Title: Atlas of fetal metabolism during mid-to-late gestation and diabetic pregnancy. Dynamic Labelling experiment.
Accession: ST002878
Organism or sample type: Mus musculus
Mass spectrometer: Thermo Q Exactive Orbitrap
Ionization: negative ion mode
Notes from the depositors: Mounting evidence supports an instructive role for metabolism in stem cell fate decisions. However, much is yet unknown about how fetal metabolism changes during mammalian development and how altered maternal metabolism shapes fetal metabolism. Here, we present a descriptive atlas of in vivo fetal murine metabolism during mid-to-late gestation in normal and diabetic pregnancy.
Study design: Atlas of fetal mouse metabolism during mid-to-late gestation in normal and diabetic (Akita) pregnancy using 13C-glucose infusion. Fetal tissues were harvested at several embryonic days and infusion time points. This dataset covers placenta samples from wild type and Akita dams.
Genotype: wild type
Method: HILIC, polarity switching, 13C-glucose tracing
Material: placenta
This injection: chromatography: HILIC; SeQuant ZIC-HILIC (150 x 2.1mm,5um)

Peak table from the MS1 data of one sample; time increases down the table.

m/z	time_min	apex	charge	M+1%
249.0210	7.13	7.4e6	1	4
381.1089	7.13	5.0e6	1	9
125.0053	7.13	2.3e6	-	-
499.0496	7.13	1.8e6	1	11
130.0607	7.13	1.2e6	-	-
374.0354	7.13	8.3e5	-	-
106.9794	7.13	6.4e5	-	-
624.0636	7.13	4.9e5	-	-
749.0782	7.13	4.5e5	1	15
631.1385	7.13	4.0e5	1	16
335.0941	7.13	3.4e5	-	-
152.9944	7.13	3.4e5	-	-
874.0925	7.13	3.3e5	-	-
506.1229	7.13	3.3e5	1	25
630.1187	7.13	3.1e5	-	-
256.0946	7.18	2.8e6	1	9
318.0948	7.18	2.0e6	1	8
124.0022	7.18	1.9e6	-	-
197.0208	7.18	1.9e6	1	5
125.0029	7.18	9.1e5	-	-
307.1137	7.18	9.1e5	-	-
432.1275	7.18	7.6e5	1	14
387.1638	7.18	5.4e5	1	17
226.0474	7.18	4.7e5	-	-
353.0955	7.18	3.4e5	-	-
187.0710	7.18	3.3e5	-	-
124.0206	7.18	2.7e5	-	-
123.9900	7.18	2.7e5	-	-
175.0234	7.23	8.8e7	1	7
115.0022	7.23	8.8e6	1	4
359.0414	7.23	8.5e6	1	13
363.0727	7.23	5.1e6	1	14
300.0385	7.23	2.4e6	1	7
358.0451	7.23	2.3e6	-	-
125.0163	7.23	1.6e6	1	5
362.0764	7.23	1.3e6	-	-
87.0073	7.23	1.2e6	1	5
270.0645	7.23	7.8e5	1	11
241.0108	7.23	4.9e5	-	-
98.0055	7.23	4.7e5	-	-
351.0556	7.23	4.5e5	-	-
369.0928	7.23	4.1e5	-	-
150.0216	7.23	3.0e5	-	-
228.0801	7.23	2.5e5	-	-
145.0604	7.28	1.6e7	1	5
379.0675	7.28	3.7e6	1	13
127.0498	7.28	1.8e6	1	6
174.0156	7.28	1.4e6	-	-
112.0502	7.28	1.2e6	1	5
378.0713	7.28	8.8e5	-	-
165.0179	7.28	6.9e5	1	9
371.0818	7.28	3.6e5	-	-
375.0364	7.28	3.4e5	-	-
175.0297	7.28	2.9e5	-	-
108.0110	7.28	2.7e5	-	-
131.0448	7.33	1.1e6	-	-
271.0032	7.33	1.1e6	-	-
121.0281	7.33	6.0e5	-	-
399.0937	7.33	5.5e5	1	12
113.0342	7.33	3.5e5	-	-
367.0506	7.33	2.6e5	1	12
346.0547	7.39	9.0e6	1	11
471.0688	7.39	1.3e6	-	-
466.1219	7.39	1.2e6	1	16
376.1002	7.39	8.4e5	1	12
196.0273	7.39	4.7e5	-	-
266.0874	7.39	3.2e5	-	-
449.1069	7.44	9.5e5	1	15
787.1145	7.44	5.7e5	-	-
292.0578	7.44	2.4e5	-	-
540.0520	7.49	4.1e6	1	18
662.0999	7.49	4.0e6	1	26
167.0424	7.49	2.9e5	-	-
324.0926	7.55	1.7e7	1	12
116.0339	7.55	9.9e5	-	-
236.0765	7.55	7.7e5	-	-
186.0395	7.55	3.6e5	-	-
949.1665	7.55	3.2e5	1	36
286.0593	7.60	4.9e7	1	9
166.0167	7.60	1.5e7	1	4
611.1590	7.60	1.4e7	1	22
292.0795	7.60	4.1e6	1	2
573.1257	7.60	2.5e6	1	18
617.1792	7.60	1.1e6	1	18
649.1926	7.60	6.2e5	1	25
595.1078	7.60	5.6e5	1	20
579.1459	7.60	4.0e5	-	-
308.0413	7.60	3.3e5	-	-
619.1451	7.60	3.2e5	1	22
860.1925	7.60	3.2e5	-	-
79.9555	7.60	3.2e5	-	-
291.0760	7.60	3.0e5	-	-
306.0824	7.60	2.5e5	-	-
628.1743	7.65	9.3e5	1	23
633.1208	7.65	4.0e5	1	22
593.1462	7.65	3.3e5	1	27
412.0303	7.65	2.4e5	-	-
671.1536	7.65	2.4e5	1	28
102.0546	7.70	2.6e6	-	-
188.0552	7.70	2.0e6	1	8
